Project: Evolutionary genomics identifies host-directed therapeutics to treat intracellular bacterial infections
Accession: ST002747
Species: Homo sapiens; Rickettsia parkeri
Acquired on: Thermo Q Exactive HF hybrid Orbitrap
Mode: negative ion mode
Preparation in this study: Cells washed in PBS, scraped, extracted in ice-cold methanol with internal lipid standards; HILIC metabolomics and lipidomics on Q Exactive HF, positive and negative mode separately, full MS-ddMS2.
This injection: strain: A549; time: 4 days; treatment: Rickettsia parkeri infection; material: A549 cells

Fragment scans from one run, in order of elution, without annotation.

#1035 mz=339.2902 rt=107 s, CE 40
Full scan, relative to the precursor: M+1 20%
(58.9045,0.060), (68.0751,0.060), (108.0935,0.059), (183.0113,0.212), (301.7720,0.127), (301.8128,0.140), (339.2905,1.000)

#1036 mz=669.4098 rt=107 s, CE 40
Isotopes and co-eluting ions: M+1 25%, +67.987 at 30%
(59.0125,1.000), (137.1696,0.134), (141.0153,0.880), (142.9036,0.179), (301.2986,0.183), (301.7958,0.282), (460.1865,0.142)

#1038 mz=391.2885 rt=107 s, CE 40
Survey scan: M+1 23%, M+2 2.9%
(59.0125,1.000), (79.9563,0.042), (301.8021,0.044)

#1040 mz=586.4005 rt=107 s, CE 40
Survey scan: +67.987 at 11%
(50.9148,0.144), (78.9580,0.256), (175.1653,0.169), (205.0211,0.159), (287.2860,1.000), (301.7765,0.268), (301.8101,0.381), (304.7963,0.166), (343.3047,0.165), (512.3608,0.680)

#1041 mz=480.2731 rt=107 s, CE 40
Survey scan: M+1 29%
(78.9579,0.302), (154.9897,0.167), (254.7444,0.177), (255.2318,1.000), (263.1375,0.174), (301.7922,0.334)

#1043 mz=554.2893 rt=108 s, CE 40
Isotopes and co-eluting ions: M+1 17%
(51.9532,0.337), (81.9228,0.386), (171.8949,0.385), (173.8963,0.413), (301.7950,1.000), (329.2492,0.385)

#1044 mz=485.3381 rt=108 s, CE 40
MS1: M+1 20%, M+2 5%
(78.9579,0.168), (103.9881,0.040), (140.0116,0.060), (149.1109,0.044), (196.0372,0.090), (288.2928,1.000), (301.7852,0.075), (485.3436,0.289)

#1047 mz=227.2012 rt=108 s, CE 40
(78.0114,0.054), (110.1143,0.060), (142.9916,0.057), (223.8103,0.054), (227.2012,1.000)

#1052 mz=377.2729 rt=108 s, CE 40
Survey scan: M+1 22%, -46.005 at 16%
(51.2293,0.761), (76.3291,0.957), (79.1451,1.000), (107.7335,0.851), (158.4962,0.886), (181.7224,0.934), (262.4782,0.861), (321.3487,0.976)

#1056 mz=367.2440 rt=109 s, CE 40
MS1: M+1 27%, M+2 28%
(68.8976,0.537), (102.1386,0.630), (301.7999,1.000)

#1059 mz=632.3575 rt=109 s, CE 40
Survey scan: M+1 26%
(59.0127,0.315), (217.8366,0.222), (220.0551,0.233), (301.7865,0.367), (305.2484,1.000), (449.8538,0.259), (558.3182,0.494)

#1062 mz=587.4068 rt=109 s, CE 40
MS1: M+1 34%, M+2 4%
(57.0404,0.060), (59.0126,0.223), (78.9578,0.181), (224.0698,0.069), (248.9651,0.051), (288.2924,1.000), (301.8074,0.113), (513.3698,0.881)

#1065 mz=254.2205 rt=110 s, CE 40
(54.5878,0.111), (76.5080,0.113), (82.2552,0.105), (218.1831,0.115), (226.6577,0.106), (254.2208,1.000)

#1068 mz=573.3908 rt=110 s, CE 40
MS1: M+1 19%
(119.0091,0.147), (256.8843,0.169), (288.2921,1.000), (301.7991,0.258), (373.1059,0.168), (513.3660,0.692)

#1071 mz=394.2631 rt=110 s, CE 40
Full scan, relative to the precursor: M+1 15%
(50.3056,0.150), (52.3938,0.160), (61.9872,1.000), (62.6984,0.157), (83.1910,0.167), (96.1667,0.204), (112.8334,0.163), (116.6878,0.202), (215.5537,0.198), (221.8784,0.174), (301.7750,0.359)

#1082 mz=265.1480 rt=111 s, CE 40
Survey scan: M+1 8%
(96.9590,0.981), (120.4508,0.045), (141.2259,0.044), (265.1478,1.000)

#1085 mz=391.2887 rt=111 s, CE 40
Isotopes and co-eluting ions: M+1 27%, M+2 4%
(59.0125,1.000), (227.2014,0.042)

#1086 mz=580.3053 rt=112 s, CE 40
(59.0126,0.212), (78.9579,0.269), (281.2480,1.000), (301.7815,0.373), (355.2636,0.250), (506.3256,0.899)

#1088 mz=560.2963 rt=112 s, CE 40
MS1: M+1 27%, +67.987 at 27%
(78.9580,0.350), (93.1219,0.238), (227.2010,0.360), (281.2487,1.000), (424.4878,0.279), (478.2919,0.814)

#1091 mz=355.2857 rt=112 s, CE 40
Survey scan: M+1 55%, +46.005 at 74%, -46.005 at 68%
(61.9873,0.317), (215.2591,0.294), (260.8726,0.203), (301.7874,0.698), (355.2823,1.000)

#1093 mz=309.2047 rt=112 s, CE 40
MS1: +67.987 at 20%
(59.0126,0.175), (96.0422,0.090), (96.9587,0.414), (227.2014,1.000), (269.2110,0.081), (301.7895,0.151), (309.2077,0.181)

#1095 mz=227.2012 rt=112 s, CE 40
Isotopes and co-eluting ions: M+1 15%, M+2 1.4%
(56.8021,0.010), (227.2013,1.000)

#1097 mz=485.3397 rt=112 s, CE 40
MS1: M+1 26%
(63.0317,0.135), (288.2918,1.000), (301.7844,0.429), (475.2110,0.137), (485.3469,0.264)

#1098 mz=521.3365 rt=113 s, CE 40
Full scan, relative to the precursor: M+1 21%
(109.0657,0.507), (238.2079,0.517), (301.8000,0.843), (464.3154,1.000)

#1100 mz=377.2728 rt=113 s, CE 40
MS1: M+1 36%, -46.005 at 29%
(73.8137,0.586), (85.0096,0.665), (85.9599,0.533), (87.6500,0.542), (99.3146,0.611), (301.7832,1.000)

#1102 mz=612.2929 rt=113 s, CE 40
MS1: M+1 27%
(61.9871,0.172), (78.9580,0.171), (94.1204,0.124), (142.0458,0.159), (228.9971,0.191), (273.7728,0.145), (301.7799,0.333), (301.8137,0.168), (305.2490,1.000), (530.2930,0.347), (603.0510,0.150)

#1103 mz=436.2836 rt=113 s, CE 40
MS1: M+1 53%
(78.9578,0.911), (127.8293,0.037), (140.0108,0.277), (152.9947,0.041), (196.0373,0.239), (237.2219,0.048), (239.2372,0.276), (436.2835,1.000)

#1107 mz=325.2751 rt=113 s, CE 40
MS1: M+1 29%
(183.0116,0.479), (192.0974,0.083), (194.0072,0.083), (301.7980,0.146), (325.2744,1.000)

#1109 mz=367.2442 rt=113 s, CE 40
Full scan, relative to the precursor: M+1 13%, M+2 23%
(69.9742,0.322), (215.2813,0.345), (241.4974,0.276), (301.7794,1.000), (301.8160,0.518)

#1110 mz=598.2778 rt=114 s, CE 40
(68.9339,0.309), (301.7870,0.417), (304.3118,0.321), (305.2482,1.000), (374.4558,0.308), (547.6100,0.357)

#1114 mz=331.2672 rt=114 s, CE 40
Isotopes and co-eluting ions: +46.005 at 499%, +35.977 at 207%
(64.0296,0.091), (82.0982,0.106), (182.9897,0.088), (189.2026,0.101), (295.2472,0.160), (301.7778,0.157), (301.8141,0.193), (313.2578,0.200), (331.2669,1.000)

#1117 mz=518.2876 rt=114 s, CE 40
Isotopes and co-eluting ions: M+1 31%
(68.0900,0.059), (78.9579,0.552), (140.0108,0.146), (196.0379,0.255), (236.8336,0.054), (239.2384,0.207), (293.2504,0.086), (301.7968,0.065), (436.2827,1.000)

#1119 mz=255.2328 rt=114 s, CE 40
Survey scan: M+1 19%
(154.9464,0.016), (255.2327,1.000)

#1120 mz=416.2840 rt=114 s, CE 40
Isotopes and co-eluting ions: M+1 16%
(59.0127,0.260), (79.9563,0.249), (80.9639,0.116), (90.9705,0.081), (124.0066,0.083), (138.0188,0.087), (153.8589,0.088), (221.8313,0.093), (301.7993,0.144), (416.2837,1.000)

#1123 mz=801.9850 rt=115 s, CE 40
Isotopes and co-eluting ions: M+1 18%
(61.9870,1.000), (301.7979,0.121), (621.3687,0.043)

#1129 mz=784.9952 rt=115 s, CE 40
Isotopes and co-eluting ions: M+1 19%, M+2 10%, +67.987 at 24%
(132.1268,0.208), (301.8010,1.000), (309.7141,0.231), (480.2104,0.240), (526.5892,0.223), (564.8716,0.226), (643.4337,0.230)

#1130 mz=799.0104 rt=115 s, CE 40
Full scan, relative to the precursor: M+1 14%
(59.0126,1.000), (80.0451,0.074), (218.9865,0.122), (301.7986,0.130), (313.8358,0.094), (415.9983,0.079), (424.7859,0.082), (546.4014,0.081)

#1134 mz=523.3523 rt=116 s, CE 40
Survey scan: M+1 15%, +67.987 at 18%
(78.9580,0.496), (98.8777,0.246), (301.7881,0.464), (466.3319,1.000), (509.0071,0.322)

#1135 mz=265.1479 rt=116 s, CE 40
(96.9590,1.000), (147.0047,0.050), (253.0334,0.049), (260.8922,0.050), (265.1477,0.985)

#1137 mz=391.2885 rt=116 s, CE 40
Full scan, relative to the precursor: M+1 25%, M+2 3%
(59.0125,1.000), (301.7907,0.071)

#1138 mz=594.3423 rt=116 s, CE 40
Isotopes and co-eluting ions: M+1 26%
(53.9096,0.161), (78.9582,0.235), (178.9424,0.265), (220.1806,0.168), (281.2489,1.000), (301.8012,0.256), (534.3226,0.523)

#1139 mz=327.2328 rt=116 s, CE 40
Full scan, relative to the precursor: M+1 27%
(52.0111,0.077), (59.0125,0.239), (60.9074,0.074), (121.9043,0.076), (135.1178,0.085), (192.9856,0.088), (229.1964,0.088), (283.2436,0.680), (301.7732,0.136), (301.8132,0.133), (327.2322,1.000)

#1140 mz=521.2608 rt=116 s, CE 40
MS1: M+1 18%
(61.9873,0.347), (78.9580,0.826), (161.9966,0.207), (229.7702,0.246), (239.2381,0.305), (255.7648,0.243), (301.7782,0.284), (436.2832,1.000), (480.1140,0.246), (521.2635,0.543)

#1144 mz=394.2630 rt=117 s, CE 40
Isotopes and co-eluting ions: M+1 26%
(60.9419,0.167), (61.9870,1.000), (170.0543,0.164), (192.0180,0.172), (201.1626,0.173)

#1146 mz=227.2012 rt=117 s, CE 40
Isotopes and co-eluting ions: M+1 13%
(76.9075,0.008), (100.9628,0.008), (138.0311,0.008), (153.0434,0.010), (227.2013,1.000)

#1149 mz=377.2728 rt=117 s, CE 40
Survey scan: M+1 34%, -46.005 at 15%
(55.9740,0.544), (65.9871,0.548), (71.9486,0.576), (78.9582,0.569), (95.9319,0.554), (107.1380,0.573), (111.9704,0.544), (112.9156,0.544), (120.0385,0.532), (229.8508,0.542), (301.2491,0.578), (301.7961,1.000), (333.1407,0.676), (349.9634,0.558)

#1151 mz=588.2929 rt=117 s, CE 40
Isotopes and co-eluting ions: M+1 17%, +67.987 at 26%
(64.9340,0.126), (78.9580,0.147), (160.8379,0.124), (192.0620,0.141), (281.2485,1.000), (289.1529,0.131), (301.7907,0.316), (506.2859,0.300), (554.1297,0.159)

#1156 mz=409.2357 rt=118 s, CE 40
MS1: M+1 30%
(235.0554,0.259), (301.8002,0.450), (327.2351,0.518), (391.2353,1.000), (409.2405,0.537)

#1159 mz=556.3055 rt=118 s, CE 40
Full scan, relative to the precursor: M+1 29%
(78.9578,0.182), (301.7835,0.361), (331.2640,1.000), (355.9398,0.186), (496.0416,0.222)

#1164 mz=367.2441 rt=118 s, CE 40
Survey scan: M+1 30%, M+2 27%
(59.0126,0.896), (93.1063,0.713), (125.1321,0.658), (236.1148,0.759), (296.9803,0.749), (301.7923,1.000)

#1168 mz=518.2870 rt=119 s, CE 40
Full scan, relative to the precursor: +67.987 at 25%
(53.9101,0.238), (65.9089,0.271), (78.9578,0.688), (107.8510,0.292), (117.9985,0.255), (188.1369,0.240), (227.8314,0.288), (301.7989,0.467), (376.3428,0.305), (394.0219,0.244), (436.2851,1.000)

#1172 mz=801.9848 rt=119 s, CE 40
(61.9870,1.000), (99.9916,0.200), (201.8378,0.201), (242.9951,0.194), (269.3293,0.201), (284.9911,0.227), (301.7727,0.280), (301.8041,0.284), (568.6677,0.228), (691.2166,0.231), (792.6443,0.257)

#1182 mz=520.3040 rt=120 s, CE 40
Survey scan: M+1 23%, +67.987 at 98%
(78.9578,0.947), (101.0231,0.508), (140.0117,0.452), (236.0382,0.403), (259.9779,0.435), (301.7859,0.594), (438.2986,1.000)

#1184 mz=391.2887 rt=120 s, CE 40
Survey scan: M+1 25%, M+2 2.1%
(59.0125,1.000)

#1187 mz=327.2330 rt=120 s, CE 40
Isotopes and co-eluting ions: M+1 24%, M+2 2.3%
(50.8944,0.038), (59.0126,0.216), (229.1962,0.139), (262.1157,0.037), (283.2432,0.582), (301.7989,0.066), (318.8926,0.043), (327.2329,1.000)

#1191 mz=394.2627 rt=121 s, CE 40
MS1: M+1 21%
(61.9874,1.000), (121.0259,0.284), (141.0853,0.263)

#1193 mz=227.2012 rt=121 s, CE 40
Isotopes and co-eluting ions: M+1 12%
(52.7633,0.013), (87.4381,0.015), (174.3359,0.018), (227.2012,1.000)

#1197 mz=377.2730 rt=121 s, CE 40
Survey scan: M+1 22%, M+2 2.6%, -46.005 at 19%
(72.2746,0.257), (115.1677,0.303), (125.7114,0.312), (205.3558,0.336), (301.7758,1.000), (351.9601,0.318)

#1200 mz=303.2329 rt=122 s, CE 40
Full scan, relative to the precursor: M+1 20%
(59.0125,0.129), (303.2336,1.000)

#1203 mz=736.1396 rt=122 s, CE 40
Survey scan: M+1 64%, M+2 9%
(108.0286,0.289), (145.1705,0.214), (176.8136,0.237), (220.8774,0.218), (656.6124,0.237), (736.1370,1.000)

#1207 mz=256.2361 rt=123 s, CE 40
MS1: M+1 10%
(50.0942,0.045), (105.3110,0.047), (131.3682,0.049), (133.9116,0.047), (169.4394,0.051), (189.3022,0.054), (231.8931,0.046), (256.2363,1.000)

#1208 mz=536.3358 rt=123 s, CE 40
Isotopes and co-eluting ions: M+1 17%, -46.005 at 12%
(71.0491,0.515), (117.0547,1.000), (243.2772,0.177), (301.7957,0.337), (436.2787,0.193)

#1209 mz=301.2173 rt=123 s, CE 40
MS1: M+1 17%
(75.4051,0.082), (97.7130,0.061), (141.8361,0.071), (279.1515,0.090), (301.2172,1.000)

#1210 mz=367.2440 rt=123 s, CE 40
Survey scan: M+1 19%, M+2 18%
(53.9286,0.736), (115.9507,0.813), (152.8861,0.861), (190.0682,0.928), (202.9861,1.000), (276.2831,0.882), (301.8036,0.826)

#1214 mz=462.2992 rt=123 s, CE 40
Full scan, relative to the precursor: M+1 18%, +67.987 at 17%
(56.9726,0.086), (78.9578,1.000), (88.0289,0.088), (140.0115,0.226), (196.0377,0.233), (238.1214,0.085), (265.2542,0.141), (301.7997,0.218), (462.2971,0.920)

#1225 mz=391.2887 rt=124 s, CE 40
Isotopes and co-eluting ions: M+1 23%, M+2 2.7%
(59.0125,1.000), (301.7842,0.071)

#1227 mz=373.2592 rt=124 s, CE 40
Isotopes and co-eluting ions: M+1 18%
(50.0436,0.405), (76.0067,0.424), (96.1287,0.453), (301.8039,1.000), (311.3845,0.452), (312.8514,0.419)

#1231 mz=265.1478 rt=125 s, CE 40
(59.0406,0.046), (79.9566,0.057), (96.9590,1.000), (265.1479,0.860)

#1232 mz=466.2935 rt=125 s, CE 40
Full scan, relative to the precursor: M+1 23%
(53.0303,0.147), (196.0385,0.186), (269.2484,1.000), (301.7879,0.322), (466.2961,0.633)

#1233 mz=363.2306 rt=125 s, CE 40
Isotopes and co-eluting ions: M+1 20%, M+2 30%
(151.9687,0.550), (233.7887,0.542), (301.7893,1.000), (343.9044,0.577)

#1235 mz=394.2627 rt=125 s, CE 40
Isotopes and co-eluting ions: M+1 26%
(57.0655,0.156), (61.9871,1.000), (64.3958,0.186), (107.6622,0.173), (110.1826,0.166), (136.6287,0.165), (191.4873,0.172), (301.7813,0.421)

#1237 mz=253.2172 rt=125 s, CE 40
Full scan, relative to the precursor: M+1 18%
(63.3024,0.011), (253.2171,1.000)

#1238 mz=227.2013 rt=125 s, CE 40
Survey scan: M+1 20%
(104.8529,0.025), (139.1594,0.025), (143.8949,0.022), (227.2010,1.000)

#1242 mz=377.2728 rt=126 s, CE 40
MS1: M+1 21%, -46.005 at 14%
(67.5990,0.282), (148.0296,0.343), (206.9088,0.305), (276.4370,0.336), (301.8071,1.000), (375.5174,0.335)

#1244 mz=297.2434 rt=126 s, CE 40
(93.1209,0.144), (183.0114,0.384), (190.9430,0.145), (238.9320,0.163), (243.9658,0.150), (297.2430,1.000)

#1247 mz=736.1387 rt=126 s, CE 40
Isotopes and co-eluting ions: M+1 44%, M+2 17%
(79.9005,0.217), (156.8852,0.184), (201.8683,0.202), (301.7721,0.214), (301.8061,0.256), (371.4053,0.236), (706.0931,0.216), (716.0746,0.213), (736.1395,1.000)

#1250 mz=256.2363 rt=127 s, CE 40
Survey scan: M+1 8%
(76.1269,0.057), (90.2538,0.055), (103.2751,0.051), (105.7627,0.053), (121.8317,0.050), (148.1089,0.059), (161.3513,0.056), (256.2361,1.000)

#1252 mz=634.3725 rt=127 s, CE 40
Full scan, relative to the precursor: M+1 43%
(85.9608,0.404), (127.0001,0.645), (132.8665,0.489), (219.0179,0.454), (277.0077,0.494), (301.1446,0.472), (301.7837,0.699), (307.2640,1.000), (497.1938,0.521), (621.2009,0.471), (624.4290,0.551)

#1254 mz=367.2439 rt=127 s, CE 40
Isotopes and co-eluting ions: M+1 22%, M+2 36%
(58.6955,0.583), (61.8226,0.571), (73.7100,0.625), (75.4443,0.575), (78.4616,0.588), (194.5624,0.623), (217.0045,0.736), (246.4301,0.682), (301.7705,1.000), (301.8048,0.779)

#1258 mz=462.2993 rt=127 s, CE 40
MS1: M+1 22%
(78.9579,0.961), (140.0107,0.205), (196.0371,0.235), (265.2540,0.153), (301.7960,0.044), (462.2987,1.000)

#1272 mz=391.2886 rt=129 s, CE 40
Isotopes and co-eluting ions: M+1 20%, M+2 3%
(59.0125,1.000), (301.8004,0.061)

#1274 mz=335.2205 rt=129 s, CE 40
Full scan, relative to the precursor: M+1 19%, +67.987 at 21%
(59.0128,0.140), (79.9338,0.121), (85.8633,0.121), (170.1854,0.130), (253.2165,1.000), (267.7234,0.118), (301.8006,0.209)

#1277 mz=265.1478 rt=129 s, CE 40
(95.1263,0.047), (96.9589,0.995), (172.8592,0.055), (265.1478,1.000)

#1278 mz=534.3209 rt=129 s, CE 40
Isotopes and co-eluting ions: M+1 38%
(59.0127,0.444), (78.0270,0.154), (115.0390,1.000), (301.7998,0.271)

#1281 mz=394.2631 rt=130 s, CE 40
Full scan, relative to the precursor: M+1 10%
(61.9869,1.000), (119.0468,0.209), (175.8168,0.193), (301.7949,0.338), (323.2299,0.197)

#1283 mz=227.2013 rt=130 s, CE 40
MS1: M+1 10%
(51.8176,0.029), (53.2267,0.030), (71.5380,0.032), (83.7238,0.028), (94.1842,0.027), (106.7570,0.029), (122.3441,0.028), (227.2014,1.000)

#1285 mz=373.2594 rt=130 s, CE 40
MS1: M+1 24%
(59.0127,0.704), (111.9422,0.677), (301.8023,1.000), (353.2742,0.767)

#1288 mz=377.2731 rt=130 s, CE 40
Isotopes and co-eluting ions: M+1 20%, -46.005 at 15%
(79.1023,0.542), (301.7985,1.000), (350.8053,0.639), (352.2150,0.609)

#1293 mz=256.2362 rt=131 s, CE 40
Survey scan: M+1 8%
(57.2793,0.053), (73.9108,0.070), (79.5568,0.054), (91.1928,0.057), (256.2358,1.000)

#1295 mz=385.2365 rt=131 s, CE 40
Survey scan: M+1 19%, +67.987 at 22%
(59.0125,0.341), (158.8421,0.162), (220.0687,0.168), (301.8073,0.219), (303.2335,1.000), (318.7519,0.187), (385.2377,0.201)

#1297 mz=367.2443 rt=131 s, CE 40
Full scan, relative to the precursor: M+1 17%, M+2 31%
(61.5164,0.580), (87.9609,0.505), (105.7556,0.550), (150.5834,0.546), (168.5108,0.601), (301.8039,1.000)
